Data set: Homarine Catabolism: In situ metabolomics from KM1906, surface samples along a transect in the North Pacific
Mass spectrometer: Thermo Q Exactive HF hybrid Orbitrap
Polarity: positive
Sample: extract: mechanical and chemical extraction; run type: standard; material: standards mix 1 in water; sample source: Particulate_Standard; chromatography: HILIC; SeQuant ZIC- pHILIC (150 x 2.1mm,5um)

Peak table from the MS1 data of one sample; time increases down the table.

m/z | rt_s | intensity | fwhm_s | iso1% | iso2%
461.124 | 266 | 7.5e4 | 13 | - | -
203.139 | 267 | 6.5e4 | 26 | - | -
244.063 | 267 | 6.1e4 | 9 | - | -
87.056 | 267 | 4.3e4 | 6 | - | -
75.100 | 268 | 1.2e5 | 13 | - | -
107.071 | 269 | 7.1e4 | 32 | - | -
231.970 | 269 | 7.0e4 | 9 | - | -
256.264 | 270 | 1.0e5 | 211 | - | -
94.546 | 270 | 9.4e4 | 13 | - | -
127.073 | 271 | 1.1e5 | 14 | - | -
95.050 | 271 | 8.5e4 | 7 | - | -
354.099 | 272 | 1.2e5 | 39 | - | -
419.315 | 272 | 5.3e4 | 6 | - | -
232.341 | 274 | 1.0e5 | 17 | - | -
161.096 | 274 | 8.5e4 | 33 | - | -
244.063 | 274 | 6.1e4 | 5 | - | -
232.416 | 274 | 5.4e4 | 10 | - | -
207.113 | 275 | 8.1e4 | 18 | - | -
248.170 | 276 | 6.1e4 | 104 | - | -
109.051 | 277 | 8.5e4 | 6 | - | -
91.042 | 277 | 5.8e4 | 42 | - | -
107.049 | 278 | 9.2e4 | 27 | - | -
104.058 | 278 | 8.0e4 | 20 | - | -
343.295 | 279 | 1.2e5 | 62 | - | -
290.269 | 279 | 8.1e4 | 26 | - | -
411.989 | 279 | 7.9e4 | 7 | - | -
123.920 | 279 | 5.9e4 | 5 | - | -
131.049 | 280 | 1.1e5 | 16 | - | -
294.952 | 280 | 8.6e4 | 23 | - | -
125.091 | 281 | 8.5e4 | 29 | - | -
136.475 | 281 | 7.8e4 | 12 | - | -
93.070 | 281 | 6.3e4 | 7 | - | -
313.996 | 282 | 7.6e4 | 65 | - | -
382.130 | 283 | 1.1e5 | 36 | - | -
93.041 | 283 | 9.3e4 | 224 | - | -
279.159 | 283 | 8.8e4 | 27 | - | -
109.051 | 284 | 7.3e4 | 11 | - | -
259.147 | 284 | 7.1e4 | 9 | - | -
245.095 | 284 | 6.6e4 | 24 | - | -
374.193 | 285 | 8.0e4 | 18 | - | -
125.107 | 285 | 8.0e4 | 7 | - | -
161.096 | 285 | 6.4e4 | 7 | - | -
139.988 | 285 | 5.3e4 | 9 | - | -
84.064 | 286 | 6.9e4 | 17 | - | -
98.097 | 288 | 6.5e4 | 5 | - | -
232.341 | 289 | 7.9e4 | 10 | - | -
73.065 | 289 | 5.9e4 | 7 | - | -
97.077 | 290 | 6.2e4 | 13 | - | -
217.107 | 290 | 4.7e4 | 4 | - | -
250.124 | 291 | 6.5e4 | 13 | - | -
136.145 | 292 | 7.6e4 | 10 | - | -
473.396 | 292 | 6.8e4 | 23 | - | -
190.050 | 292 | 6.4e4 | 5 | - | -
215.088 | 292 | 6.3e4 | 6 | - | -
98.985 | 292 | 5.3e4 | 114 | - | -
95.050 | 293 | 6.6e4 | 46 | - | -
382.130 | 294 | 8.9e4 | 7 | - | -
358.201 | 294 | 7.9e4 | 111 | - | -
90.092 | 294 | 7.1e4 | 21 | - | -
91.042 | 294 | 4.9e4 | 5 | - | -
107.071 | 295 | 9.2e4 | 17 | - | -
114.383 | 295 | 7.2e4 | 9 | - | -
172.119 | 296 | 8.9e4 | 26 | - | -
139.988 | 296 | 4.9e4 | 7 | - | -
392.288 | 298 | 8.4e4 | 19 | - | -
313.996 | 298 | 5.9e4 | 10 | - | -
96.045 | 299 | 6.1e4 | 17 | - | -
500.104 | 299 | 5.0e4 | 8 | - | -
112.062 | 300 | 9.6e4 | 17 | - | -
164.136 | 300 | 5.2e4 | 22 | - | -
208.170 | 300 | 4.5e4 | 7 | - | -
193.002 | 302 | 6.6e4 | 84 | - | -
199.169 | 302 | 4.9e4 | 26 | - | -
113.751 | 302 | 8.3e4 | 14 | - | -
437.136 | 302 | 5.8e4 | 23 | - | -
325.154 | 303 | 8.2e4 | 37 | - | -
352.198 | 303 | 7.1e4 | 30 | - | -
98.097 | 303 | 6.7e4 | 48 | - | -
207.018 | 303 | 5.9e4 | 107 | - | -
327.149 | 303 | 5.4e4 | 19 | - | -
251.985 | 303 | 5.3e4 | 46 | - | -
386.029 | 303 | 5.3e4 | 17 | - | -
419.315 | 303 | 5.0e4 | 50 | - | -
228.122 | 304 | 1.1e5 | 19 | - | -
216.096 | 304 | 4.9e4 | 16 | - | -
155.093 | 305 | 8.6e4 | 11 | - | -
451.401 | 305 | 8.3e4 | 29 | - | -
105.045 | 305 | 8.0e4 | 63 | - | -
337.036 | 305 | 5.5e4 | 24 | - | -
85.077 | 306 | 5.0e4 | 6 | - | -
113.976 | 306 | 4.6e4 | 17 | - | -
89.060 | 306 | 4.0e4 | 109 | - | -
114.131 | 307 | 6.6e4 | 15 | - | -
114.003 | 307 | 4.2e4 | 17 | - | -
234.185 | 307 | 4.1e4 | 5 | - | -
420.332 | 308 | 3.5e4 | 16 | - | -
209.154 | 308 | 3.4e4 | 22 | - | -
97.076 | 309 | 5.9e4 | 106 | - | -
107.086 | 309 | 4.1e4 | 18 | - | -
334.310 | 309 | 3.5e4 | 4 | - | -
104.037 | 309 | 2.5e4 | 10 | - | -
111.056 | 310 | 3.8e4 | 8 | - | -
205.086 | 310 | 2.6e4 | 6 | - | -
106.050 | 310 | 8.8e4 | 43 | - | -
114.383 | 310 | 7.5e4 | 7 | - | -
116.073 | 310 | 7.1e4 | 29 | - | -
203.139 | 310 | 5.8e4 | 20 | - | -
114.156 | 310 | 4.4e4 | 15 | - | -
365.050 | 312 | 9.1e4 | 26 | - | -
189.114 | 312 | 5.7e4 | 121 | - | -
478.109 | 312 | 4.8e4 | 16 | - | -
407.265 | 312 | 4.5e4 | 17 | - | -
170.027 | 312 | 4.3e4 | 24 | - | -
398.041 | 312 | 4.2e4 | 26 | - | -
332.186 | 312 | 4.1e4 | 99 | - | -
158.137 | 312 | 3.1e4 | 9 | - | -
149.117 | 312 | 2.5e4 | 15 | - | -
220.133 | 313 | 9.0e4 | 126 | - | -
93.045 | 313 | 3.3e4 | 46 | - | -
94.546 | 314 | 6.5e4 | 31 | - | -
140.107 | 314 | 3.7e4 | 6 | - | -
148.112 | 314 | 2.9e4 | 63 | - | -
337.329 | 314 | 2.8e4 | 49 | - | -
102.055 | 315 | 3.3e4 | 12 | - | -
122.060 | 315 | 3.1e4 | 5 | - | -
316.285 | 315 | 2.9e4 | 40 | - | -
398.994 | 316 | 5.3e4 | 14 | - | -
114.559 | 316 | 3.8e4 | 28 | - | -
438.379 | 316 | 3.8e4 | 25 | - | -
467.110 | 316 | 3.2e4 | 17 | - | -
314.147 | 316 | 2.7e4 | 36 | - | -
158.096 | 316 | 2.6e4 | 5 | - | -
178.986 | 317 | 4.1e4 | 16 | - | -
411.989 | 318 | 4.3e4 | 17 | - | -
475.297 | 318 | 4.1e4 | 30 | - | -
141.139 | 318 | 3.7e4 | 26 | - | -
262.144 | 318 | 2.9e4 | 41 | - | -
140.126 | 318 | 2.5e4 | 8 | - | -
142.052 | 319 | 3.2e4 | 8 | - | -
432.388 | 319 | 2.5e4 | 22 | - | -
126.074 | 319 | 2.4e4 | 10 | - | -
139.112 | 319 | 2.4e4 | 28 | - | -
96.056 | 320 | 2.8e4 | 5 | - | -
314.092 | 321 | 8.7e4 | 27 | - | -
151.097 | 321 | 4.1e4 | 28 | - | -
185.165 | 321 | 4.0e4 | 35 | - | -
400.887 | 321 | 3.5e4 | 70 | - | -
160.023 | 321 | 3.2e4 | 9 | - | -
167.107 | 321 | 3.1e4 | 47 | - | -
89.080 | 321 | 2.9e4 | 9 | - | -
239.149 | 321 | 2.8e4 | 4 | - | -
355.369 | 321 | 2.6e4 | 23 | - | -
110.060 | 321 | 2.5e4 | 43 | - | -
264.160 | 321 | 2.4e4 | 19 | - | -
284.295 | 322 | 4.0e4 | 64 | - | -
95.019 | 322 | 3.5e4 | 40 | - | -
474.894 | 322 | 3.3e4 | 50 | - | -
149.064 | 322 | 4.8e4 | 25 | - | -
324.217 | 323 | 3.1e4 | 12 | - | -
126.074 | 325 | 2.6e4 | 33 | - | -
370.118 | 327 | 2.9e4 | 23 | - | -
97.085 | 327 | 2.7e4 | 21 | - | -
354.336 | 328 | 2.8e4 | 16 | - | -
340.348 | 329 | 4.0e4 | 46 | - | -
103.051 | 329 | 3.4e4 | 8 | - | -
106.053 | 330 | 4.1e4 | 38 | - | -
342.107 | 330 | 3.1e4 | 38 | - | -
327.078 | 330 | 2.9e4 | 15 | - | -
200.201 | 330 | 2.6e4 | 15 | - | -
227.183 | 331 | 4.4e4 | 21 | - | -
241.059 | 331 | 2.9e4 | 15 | - | -
128.954 | 331 | 2.5e4 | 21 | - | -
192.024 | 332 | 2.5e4 | 14 | - | -
167.037 | 333 | 7.3e4 | 52 | - | -
82.053 | 333 | 4.0e4 | 12 | - | -
368.115 | 333 | 2.8e4 | 13 | - | -
96.056 | 335 | 6.6e4 | 17 | - | -
120.056 | 335 | 5.6e4 | 11 | - | -
107.061 | 335 | 4.7e4 | 9 | - | -
129.102 | 335 | 2.9e4 | 85 | - | -
150.128 | 335 | 2.7e4 | 11 | - | -
106.065 | 335 | 2.6e4 | 14 | - | -
69.045 | 336 | 9.3e4 | 104 | - | -
96.045 | 336 | 8.0e4 | 21 | - | -
85.051 | 336 | 6.1e4 | 8 | - | -
123.055 | 336 | 4.8e4 | 10 | - | -
84.056 | 336 | 4.6e4 | 8 | - | -
111.067 | 336 | 4.0e4 | 5 | - | -
110.072 | 336 | 3.2e4 | 35 | - | -
70.041 | 336 | 3.2e4 | 23 | - | -
159.022 | 336 | 2.8e4 | 19 | - | -
97.051 | 336 | 2.7e4 | 13 | - | -
191.164 | 336 | 2.7e4 | 35 | - | -
87.056 | 336 | 2.7e4 | 43 | - | -
397.166 | 336 | 2.6e4 | 8 | - | -
399.395 | 336 | 2.4e4 | 24 | - | -
310.061 | 337 | 5.9e4 | 19 | - | -
318.112 | 337 | 3.3e4 | 53 | - | -
356.280 | 337 | 2.8e4 | 20 | - | -
167.154 | 337 | 2.8e4 | 90 | - | -
